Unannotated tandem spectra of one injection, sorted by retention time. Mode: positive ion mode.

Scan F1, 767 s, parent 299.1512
large, above 30% of base peak: m/z 93.0689, 147.0440
medium, 10-30%: m/z 91.0515, 107.0867, 119.0514
small, below 10%: m/z 65.0445, 94.0724, 131.0990, 135.1165, 143.0869, 145.1026, 148.0432, 161.1146, 165.0547, 196.1461, 197.0990, 198.1135, 269.1746

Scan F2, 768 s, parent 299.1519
large, above 30% of base peak: m/z 147.0435
medium, 10-30%: m/z 79.0533, 91.0535, 93.0704, 107.0841, 119.0492, 148.0490
small, below 10%: m/z 81.0686, 135.1156, 159.0937

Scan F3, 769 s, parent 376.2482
large, above 30% of base peak: m/z 209.1282, 292.1993, 293.1859, 302.1833
medium, 10-30%: m/z 275.1732, 294.1870, 303.1897, 358.2458
small, below 10%: m/z 210.1053, 218.1289, 238.0734, 241.1165, 279.1764, 299.1850, 359.2402

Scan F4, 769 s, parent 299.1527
large, above 30% of base peak: m/z 93.0694, 147.0440
medium, 10-30%: m/z 79.0528, 107.0851, 119.0468, 148.0481, 165.0511
small, below 10%: m/z 91.0523, 135.1176

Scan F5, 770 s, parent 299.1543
large, above 30% of base peak: m/z 147.0430
medium, 10-30%: m/z 79.0529, 93.0689, 107.0845, 119.0488
small, below 10%: m/z 77.0390, 91.0558, 135.1146, 148.0493, 201.0862

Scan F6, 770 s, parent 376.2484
large, above 30% of base peak: m/z 209.1268, 292.1974, 293.1866, 302.1860
medium, 10-30%: m/z 218.1277, 275.1768, 294.1879, 303.1964, 358.2422
small, below 10%: m/z 95.0837, 171.0768, 189.0925, 191.1068, 208.1460, 210.1274, 219.1185, 299.2196, 359.2555

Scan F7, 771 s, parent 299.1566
large, above 30% of base peak: m/z 93.0687, 147.0448
medium, 10-30%: m/z 107.0849, 135.1163, 148.0475
small, below 10%: m/z 79.0555, 81.0702, 91.0530, 95.0816, 119.0519, 171.0788, 187.0734, 191.1010, 199.1119, 225.1189, 257.1532

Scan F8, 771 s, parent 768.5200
large, above 30% of base peak: m/z 376.2577, 393.2852
medium, 10-30%: m/z 377.2630, 394.2866

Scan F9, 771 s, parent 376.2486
large, above 30% of base peak: m/z 292.2023, 293.1868, 302.1843
medium, 10-30%: m/z 209.1280, 218.1230, 294.1861, 303.1870, 358.2441
small, below 10%: m/z 57.0707, 189.0846, 201.0915, 210.1282, 215.1081, 219.1147, 275.1803, 304.1797, 343.2152, 359.2551

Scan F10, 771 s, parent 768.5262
large, above 30% of base peak: m/z 376.2562, 393.2860, 394.2831
medium, 10-30%: m/z 377.2543
small, below 10%: m/z 395.2796

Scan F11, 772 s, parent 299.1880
large, above 30% of base peak: m/z 93.0690, 147.0427
medium, 10-30%: m/z 91.0528, 107.0847, 119.0483, 119.0852, 148.0475, 173.1217, 225.1243
small, below 10%: m/z 69.0710, 108.0854, 135.1149, 169.1028, 171.0891, 201.0798, 213.1253, 215.1051, 243.1331

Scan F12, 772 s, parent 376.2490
large, above 30% of base peak: m/z 209.1308, 292.2013, 293.1864, 302.1848
medium, 10-30%: m/z 218.1290, 275.1760, 294.1838, 303.1872, 358.2423
small, below 10%: m/z 125.0718, 191.1051, 208.1432, 210.1278, 219.1123, 229.1205, 276.1823, 299.2005, 359.2507

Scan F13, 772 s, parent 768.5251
large, above 30% of base peak: m/z 376.2569, 393.2852
medium, 10-30%: m/z 377.2571, 394.2911
small, below 10%: m/z 378.2613

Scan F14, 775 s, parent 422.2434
large, above 30% of base peak: m/z 173.0943, 175.1109, 227.1392, 283.2026
medium, 10-30%: m/z 109.0999, 161.1022, 176.1126, 185.0974, 241.1586
small, below 10%: m/z 147.0759, 171.0810, 199.1057, 213.1243, 228.1488, 229.1486, 245.1553, 284.2090, 376.2642

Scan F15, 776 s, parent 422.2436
large, above 30% of base peak: m/z 173.0921, 175.1100, 227.1428, 283.2088
medium, 10-30%: m/z 109.1027, 159.0759, 161.0929, 176.1129, 185.0959, 228.1448, 241.1575, 245.1507
small, below 10%: m/z 69.0681, 111.1177, 199.1175, 213.1215, 284.2038, 376.2499

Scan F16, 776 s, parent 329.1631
large, above 30% of base peak: m/z 69.0691, 109.0991, 159.0780, 173.0957, 189.0530, 191.0690, 217.0839, 245.1157, 255.1017, 311.1605
medium, 10-30%: m/z 147.0808, 175.0742, 203.0718, 211.1122, 219.0673, 245.0783, 269.1501, 273.1097

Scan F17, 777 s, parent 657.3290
large, above 30% of base peak: m/z 311.1616, 329.1736
medium, 10-30%: m/z 219.0623, 245.0842, 312.1743, 330.1753, 639.3327
small, below 10%: m/z 95.0839, 109.1032, 111.1134, 189.0524, 191.0698, 217.0854, 255.1045, 287.1660, 301.1726, 315.0833, 621.3245

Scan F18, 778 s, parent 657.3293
large, above 30% of base peak: m/z 311.1629, 329.1736
medium, 10-30%: m/z 219.0619, 312.1622, 330.1753, 639.3260
small, below 10%: m/z 109.1003, 191.0708, 217.0833, 255.1023, 271.1328, 621.3353, 622.3195, 640.3421, 657.3356

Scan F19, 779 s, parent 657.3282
large, above 30% of base peak: m/z 311.1606, 329.1732
medium, 10-30%: m/z 219.0619, 255.1002, 312.1634, 330.1765
small, below 10%: m/z 191.0672, 245.0784, 271.1289, 273.1116, 283.1651, 301.1820, 621.3016, 639.3387, 657.3354

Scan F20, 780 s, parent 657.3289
large, above 30% of base peak: m/z 311.1667, 329.1744
medium, 10-30%: m/z 191.0697, 217.0889, 219.0618, 273.1116, 312.1626, 330.1761, 639.3237
small, below 10%: m/z 189.0545, 203.0670, 213.1217, 245.0806, 245.1146, 255.1011, 301.1743, 313.1903, 315.0875

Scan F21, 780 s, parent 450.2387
large, above 30% of base peak: m/z 127.1115, 297.1855, 315.1923
medium, 10-30%: m/z 71.0483, 128.1123, 189.0907, 316.1962
small, below 10%: m/z 125.0937, 174.1293, 190.0977, 191.1024, 201.1633, 225.1328, 267.1751, 271.1862, 298.1953, 333.1967

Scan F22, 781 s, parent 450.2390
large, above 30% of base peak: m/z 127.1107, 297.1810, 315.1939
medium, 10-30%: m/z 71.0488, 189.0902, 316.1975, 316.2472
small, below 10%: m/z 128.1160, 190.0952, 201.1304, 225.1270, 227.1474, 255.1334, 298.1865, 333.2035

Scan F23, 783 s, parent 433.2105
large, above 30% of base peak: m/z 127.1126, 189.0926, 229.1236, 297.1837, 315.1954
medium, 10-30%: m/z 71.0489, 128.1146, 201.1251, 241.1338, 245.1488, 316.2052, 333.2054
small, below 10%: m/z 213.1318, 225.1262, 255.1404, 256.1317, 298.1885, 298.2299

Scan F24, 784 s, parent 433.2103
large, above 30% of base peak: m/z 229.1236, 297.1851, 315.1935
medium, 10-30%: m/z 71.0467, 127.1137, 189.0955, 201.1254, 269.1864, 298.1904, 316.1961, 333.2083
small, below 10%: m/z 89.9535, 161.0940, 217.1120, 237.1267, 255.1302, 315.1241, 334.2109

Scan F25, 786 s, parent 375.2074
large, above 30% of base peak: m/z 95.0817, 109.0997, 201.0905, 209.1284, 213.0900, 228.1092, 241.1173, 254.1151, 279.1747, 292.2092, 297.1827, 298.1838, 302.1917
medium, 10-30%: m/z 69.0718, 215.1096, 227.1078, 251.1825, 293.1900

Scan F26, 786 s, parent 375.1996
large, above 30% of base peak: m/z 109.0994, 181.1161, 201.0941, 215.1050, 223.1037, 227.1042, 228.1089, 241.1285, 251.1808, 255.1696, 279.1624, 280.1750, 292.1979, 293.1740, 297.1818, 298.1870, 302.1903, 303.1837

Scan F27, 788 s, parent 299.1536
large, above 30% of base peak: m/z 93.0698, 147.0440
medium, 10-30%: m/z 135.1145
small, below 10%: m/z 79.0532, 91.0543, 94.0726, 107.0877, 108.0856, 109.1011, 119.0532, 148.0462, 165.0631, 239.1431

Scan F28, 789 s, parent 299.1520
large, above 30% of base peak: m/z 93.0691, 147.0442
medium, 10-30%: m/z 79.0541, 91.0534, 107.0849, 119.0475, 135.1166, 148.0436
small, below 10%: m/z 77.0350, 165.0528, 286.0413

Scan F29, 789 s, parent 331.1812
large, above 30% of base peak: m/z 109.1004
medium, 10-30%: m/z 67.0534, 110.1032
small, below 10%: m/z 69.0688, 81.0679, 107.0833, 147.0441, 159.0778, 205.0886, 223.1004, 229.0855, 229.1277, 243.1074, 245.1166

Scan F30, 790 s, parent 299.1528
large, above 30% of base peak: m/z 93.0697, 147.0433
medium, 10-30%: m/z 107.0846, 119.0484
small, below 10%: m/z 79.0548, 91.0531, 135.1159, 148.0515, 165.0533, 297.1844

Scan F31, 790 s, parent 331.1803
large, above 30% of base peak: m/z 109.1004
medium, 10-30%: m/z 67.0544, 110.1037, 147.0447, 187.0757, 205.0896, 223.0928
small, below 10%: m/z 69.0688, 93.0712, 107.0845, 159.0762, 191.0669, 229.1139, 229.1614, 247.0972, 271.1385

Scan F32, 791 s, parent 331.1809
large, above 30% of base peak: m/z 109.1005
medium, 10-30%: m/z 67.0535, 223.0980, 229.1189
small, below 10%: m/z 81.0698, 107.0835, 110.1062, 147.0419, 159.0786, 187.0753, 205.0829

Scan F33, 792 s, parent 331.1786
large, above 30% of base peak: m/z 109.1002
medium, 10-30%: m/z 67.0532, 229.1209
small, below 10%: m/z 81.0683, 110.1048, 159.0796, 187.0729, 205.0881, 223.0981, 313.1797

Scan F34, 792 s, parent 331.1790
large, above 30% of base peak: m/z 109.1008, 229.1191
medium, 10-30%: m/z 67.0532, 110.1029
small, below 10%: m/z 81.0688, 159.0771, 187.0726, 205.0863, 223.0958

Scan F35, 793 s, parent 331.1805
large, above 30% of base peak: m/z 109.1008
medium, 10-30%: m/z 67.0537, 110.1031, 229.1221
small, below 10%: m/z 81.0683, 187.0760, 205.0859, 223.0975

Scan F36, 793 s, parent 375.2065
large, above 30% of base peak: m/z 83.0490, 95.0486, 201.1291
medium, 10-30%: m/z 67.0557, 113.0945, 191.1398, 203.1251, 269.1822, 293.1841, 297.1868, 315.1889
small, below 10%: m/z 95.0815, 119.0816, 133.1002, 147.1272, 175.0742, 316.1841, 375.2109

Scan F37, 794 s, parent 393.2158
large, above 30% of base peak: m/z 95.0466, 175.1522, 191.1414, 201.1244, 219.1375, 297.1704, 376.2569, 377.2627
medium, 10-30%: m/z 119.0841, 133.0976, 173.1279, 192.1443, 209.1528, 251.1667, 255.1550, 269.1895, 298.1708, 315.1888

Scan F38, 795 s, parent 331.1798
large, above 30% of base peak: m/z 109.1009
medium, 10-30%: m/z 67.0541, 229.1211
small, below 10%: m/z 81.0692, 110.1039, 159.0798, 187.0764, 205.0849, 223.0964

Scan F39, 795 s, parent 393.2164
large, above 30% of base peak: m/z 95.0478, 175.1525, 191.1407, 201.1238, 219.1376, 297.1707, 376.2574
medium, 10-30%: m/z 83.0489, 119.0849, 133.1023, 173.1271, 209.1569, 229.1228, 237.1502, 251.1619, 255.1590, 298.1638, 377.2569

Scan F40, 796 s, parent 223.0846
large, above 30% of base peak: m/z 119.0504, 159.0801, 187.0759
medium, 10-30%: m/z 91.0556, 131.0853, 205.0866
small, below 10%: m/z 85.0413, 121.0649, 137.0551, 145.0645, 153.0520, 160.0845, 162.0669, 163.0712, 175.0955, 177.0897, 188.0798, 195.0999

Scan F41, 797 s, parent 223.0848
large, above 30% of base peak: m/z 119.0486, 159.0801, 187.0728
medium, 10-30%: m/z 91.0525, 131.0860, 205.0858
small, below 10%: m/z 83.0111, 105.0730, 121.0682, 129.0658, 135.0781, 160.0865, 161.0626, 163.0757, 175.0707, 177.0914, 188.0812, 206.0849

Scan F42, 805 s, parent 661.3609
large, above 30% of base peak: m/z 191.0709, 203.0706, 219.0647, 273.1477, 313.1779, 331.1885
medium, 10-30%: m/z 109.0999, 177.0575, 217.0835, 231.1000, 257.1183, 274.1507, 314.1781, 332.1930
small, below 10%: m/z 95.0846, 205.0853, 229.0866, 243.0987

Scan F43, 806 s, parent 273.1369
large, above 30% of base peak: m/z 83.0851, 145.0648, 147.0822, 159.0799, 189.0548, 191.0710, 203.0679, 217.0847
medium, 10-30%: m/z 97.1013, 144.0567, 161.0941, 173.0652, 173.0988, 177.0526, 185.0587, 199.0779, 204.0720, 205.0855

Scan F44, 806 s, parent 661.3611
large, above 30% of base peak: m/z 191.0698, 203.0697, 273.1463, 313.1783, 331.1902
medium, 10-30%: m/z 109.1000, 177.0545, 217.0848, 219.0646, 257.1161, 274.1531, 314.1847, 332.1905
small, below 10%: m/z 95.0850, 205.0847, 229.0862, 243.1011, 271.1310

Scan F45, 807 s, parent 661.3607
large, above 30% of base peak: m/z 191.0695, 203.0689, 219.0649, 273.1473, 313.1790, 331.1884
medium, 10-30%: m/z 217.0847, 257.1176, 274.1506, 314.1810, 332.1921
small, below 10%: m/z 95.0844, 109.1002, 123.1152, 177.0534, 189.0540, 205.0835, 229.0844

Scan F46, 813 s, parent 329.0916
large, above 30% of base peak: m/z 109.1006, 296.0679, 314.0793
medium, 10-30%: m/z 67.0534, 69.0674, 159.0433, 159.0803, 175.0757, 187.0728, 191.0672, 203.0678, 215.0691, 219.0638, 223.0959, 229.0834, 257.1160, 268.0730, 313.1769

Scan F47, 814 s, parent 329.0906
large, above 30% of base peak: m/z 109.1012, 268.0714, 296.0660, 314.0741
medium, 10-30%: m/z 67.0545, 147.0801, 159.0802, 173.0601, 175.0737, 187.0751, 191.0684, 203.0702, 205.0824, 215.0671, 217.0862, 219.0668, 297.0699, 313.1779

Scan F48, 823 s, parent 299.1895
large, above 30% of base peak: m/z 105.0694
medium, 10-30%: m/z 147.0418, 225.1292, 239.1386, 281.1881
small, below 10%: m/z 71.0810, 79.0533, 103.0541, 106.0721, 107.0848, 155.1171, 177.0442, 201.0901, 210.1069, 211.1182, 240.1514, 255.1679, 282.1938

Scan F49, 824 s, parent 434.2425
large, above 30% of base peak: m/z 299.2008
medium, 10-30%: m/z 281.1874, 300.2055
small, below 10%: m/z 239.1432, 242.1865, 282.1906, 294.2407, 301.1993, 315.1893

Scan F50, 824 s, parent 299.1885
large, above 30% of base peak: m/z 105.0695, 225.1257, 239.1449, 281.1885
medium, 10-30%: m/z 106.0756, 147.0438, 183.0771, 197.0971, 211.1111, 240.1465, 282.1905
small, below 10%: m/z 69.0672, 79.0518, 213.1272, 238.1308, 251.1347, 266.1595, 297.1832

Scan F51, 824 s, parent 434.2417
large, above 30% of base peak: m/z 299.1976
medium, 10-30%: m/z 281.1878, 300.2015
small, below 10%: m/z 239.1464, 282.1932

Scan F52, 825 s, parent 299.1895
large, above 30% of base peak: m/z 105.0690, 239.1418, 281.1888
medium, 10-30%: m/z 197.0987, 211.1138, 212.1168, 225.1260, 226.1290, 238.1290, 240.1417, 252.1470, 282.1914
small, below 10%: m/z 147.0421, 183.0734, 198.1066, 223.1140, 257.1451, 266.1674

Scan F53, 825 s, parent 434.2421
large, above 30% of base peak: m/z 299.1992
medium, 10-30%: m/z 281.1897, 300.2035
small, below 10%: m/z 239.1406, 282.1954

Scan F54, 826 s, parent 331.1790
large, above 30% of base peak: m/z 147.0795, 159.0808, 175.0746, 191.0702, 203.0701, 219.0646
medium, 10-30%: m/z 69.0695, 109.1012, 173.0586, 173.0977, 192.0717, 201.0559, 201.0879, 215.0727, 217.0844, 229.0877, 257.1161, 313.1736

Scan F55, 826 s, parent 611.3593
large, above 30% of base peak: m/z 225.1287, 281.1886, 282.1883
medium, 10-30%: m/z 111.1144, 199.1115, 226.1274, 555.3053
small, below 10%: m/z 69.0692, 171.0781, 171.1175, 211.1088, 239.1443, 257.1055, 501.2589, 502.2554, 556.3100

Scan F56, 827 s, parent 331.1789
large, above 30% of base peak: m/z 147.0802, 159.0800, 175.0741, 191.0700, 203.0686, 219.0644
medium, 10-30%: m/z 69.0698, 109.1007, 157.0631, 173.0586, 173.0936, 192.0708, 201.0530, 205.0829, 215.0691, 217.0836, 229.0857, 257.1148

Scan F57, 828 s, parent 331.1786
large, above 30% of base peak: m/z 147.0804, 159.0799, 175.0751, 191.0693, 203.0696, 219.0646
medium, 10-30%: m/z 69.0686, 95.0848, 173.0592, 173.0938, 189.0542, 192.0735, 201.0541, 205.0847, 215.0702, 217.0856, 229.0834, 257.1177

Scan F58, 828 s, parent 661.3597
large, above 30% of base peak: m/z 191.0695, 203.0695, 219.0641, 313.1777, 331.1876
medium, 10-30%: m/z 109.1005, 201.0883, 217.0855, 257.1160, 273.1467, 314.1819, 332.1923
small, below 10%: m/z 95.0845, 123.1185, 205.0840, 221.0764, 229.0851, 271.1326

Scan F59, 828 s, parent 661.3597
large, above 30% of base peak: m/z 191.0687, 203.0699, 219.0638, 313.1772, 331.1899
medium, 10-30%: m/z 109.1013, 201.0907, 217.0853, 229.0855, 257.1160, 273.1462, 314.1848, 332.1899
small, below 10%: m/z 95.0847, 123.1171, 205.0841, 220.0694, 271.1317

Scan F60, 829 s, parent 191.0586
large, above 30% of base peak: m/z 91.0535, 107.0476, 117.0684, 119.0849, 145.0612, 147.0800, 173.0613
medium, 10-30%: m/z 77.0387, 105.0697, 115.0558, 128.0619, 129.0696, 131.0487, 132.0574, 155.0632
small, below 10%: m/z 92.0697, 127.0568, 157.0765

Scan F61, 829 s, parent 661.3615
large, above 30% of base peak: m/z 191.0691, 203.0703, 219.0641, 313.1770, 331.1882
medium, 10-30%: m/z 109.1004, 201.0902, 217.0852, 229.0851, 257.1150, 273.1455, 314.1824, 332.1927
small, below 10%: m/z 95.0844, 123.1166, 205.0840, 243.1016, 271.1311

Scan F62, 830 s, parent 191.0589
large, above 30% of base peak: m/z 91.0534, 107.0484, 115.0536, 117.0688, 119.0842, 145.0658, 173.0602
medium, 10-30%: m/z 79.0539, 105.0651, 128.0605, 129.0694, 131.0506, 132.0593, 146.0718, 147.0812, 155.0599
small, below 10%: m/z 92.0584, 116.0597

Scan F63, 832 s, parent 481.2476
large, above 30% of base peak: m/z 109.0992, 147.0457, 189.0896, 191.1049, 299.2001
medium, 10-30%: m/z 69.0676, 123.1174, 148.0463, 171.0811, 177.0878, 191.1534, 192.1094, 201.0873, 203.1044, 211.1233, 215.1114, 243.1332, 317.2110

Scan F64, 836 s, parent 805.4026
large, above 30% of base peak: m/z 299.2008, 579.3761, 597.3929
medium, 10-30%: m/z 243.1452, 281.1863, 300.2003, 598.4057
small, below 10%: m/z 159.0705, 171.1038, 187.0751, 189.0895, 271.1973, 297.1872, 299.3336, 326.2668, 409.4622, 580.3792, 599.3978

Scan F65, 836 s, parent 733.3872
large, above 30% of base peak: m/z 299.1963
medium, 10-30%: m/z 243.1369, 281.1856, 300.1982, 611.3688
small, below 10%: m/z 109.1000, 187.0778, 189.0910, 225.1216, 271.2084, 273.1358, 282.1953, 612.3808, 629.3787

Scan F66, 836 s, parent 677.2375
large, above 30% of base peak: m/z 315.0819, 331.0757
medium, 10-30%: m/z 316.0815, 332.0835
small, below 10%: m/z 259.1406, 261.2211, 317.2027, 329.1741, 330.1735, 331.2054, 335.2915, 675.4115

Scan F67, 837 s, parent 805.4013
large, above 30% of base peak: m/z 299.2003, 597.3918
medium, 10-30%: m/z 243.1335, 281.1874, 300.2051, 579.3802, 598.3896
small, below 10%: m/z 187.0744, 189.0904, 244.1455, 297.1822, 580.3826, 599.4041

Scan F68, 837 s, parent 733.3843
large, above 30% of base peak: m/z 299.2005
medium, 10-30%: m/z 189.0890, 243.1358, 281.1877, 300.2004, 611.3632
small, below 10%: m/z 187.0735, 225.1297, 271.2028, 313.1674, 313.2074, 325.1723, 331.1987, 611.4977, 612.3671, 629.3669

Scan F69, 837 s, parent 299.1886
large, above 30% of base peak: m/z 69.0690, 159.0829, 161.0939, 171.0804, 173.0936, 187.1093, 189.0883, 199.1073, 201.1256, 225.1298, 239.1411, 281.1888
medium, 10-30%: m/z 211.1125, 215.1060, 215.1387, 226.1282, 271.2084, 282.1941

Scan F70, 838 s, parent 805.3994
large, above 30% of base peak: m/z 299.1978, 597.3885
medium, 10-30%: m/z 187.0730, 243.1373, 281.1844, 300.2022, 579.3825, 598.3932
small, below 10%: m/z 271.2017, 580.3817, 599.3937

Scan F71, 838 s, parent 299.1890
large, above 30% of base peak: m/z 159.0796, 161.0945, 171.0791, 173.0975, 187.1087, 189.0911, 199.1082, 201.1281, 225.1269, 239.1435, 271.2029, 281.1900
medium, 10-30%: m/z 69.0694, 174.1026, 185.0893, 211.1091, 215.1360, 229.1547

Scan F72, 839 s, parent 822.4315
large, above 30% of base peak: m/z 299.1980, 420.2352
medium, 10-30%: m/z 243.1452, 300.2022, 421.2382
small, below 10%: m/z 123.0888, 209.1145, 422.2353

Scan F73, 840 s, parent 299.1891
large, above 30% of base peak: m/z 159.0776, 161.0949, 172.0865, 173.0942, 187.1095, 189.0918, 201.1258, 211.1114, 225.1252, 239.1415, 281.1906, 282.1925
medium, 10-30%: m/z 69.0704, 171.0816, 197.0948, 201.0906, 215.1427, 271.2038

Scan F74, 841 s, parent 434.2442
large, above 30% of base peak: m/z 281.1882, 299.1973
medium, 10-30%: m/z 109.1046, 171.0798, 225.1266, 227.1403, 239.1393, 282.1925
small, below 10%: m/z 173.0970, 189.0892, 199.1134, 211.1112, 226.1370, 240.1432, 253.2166, 283.2030, 299.2504, 300.2034

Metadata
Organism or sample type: Eremophila glabra
Instrument: micrOTOF-Q II
Setting: eremean
Material: leaf extract
Phylogenetic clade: h14
Data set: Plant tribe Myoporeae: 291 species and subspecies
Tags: Eremophila, Scrophulariaceae, Myoporeae, diterpenoid, serrulatane, viscidane
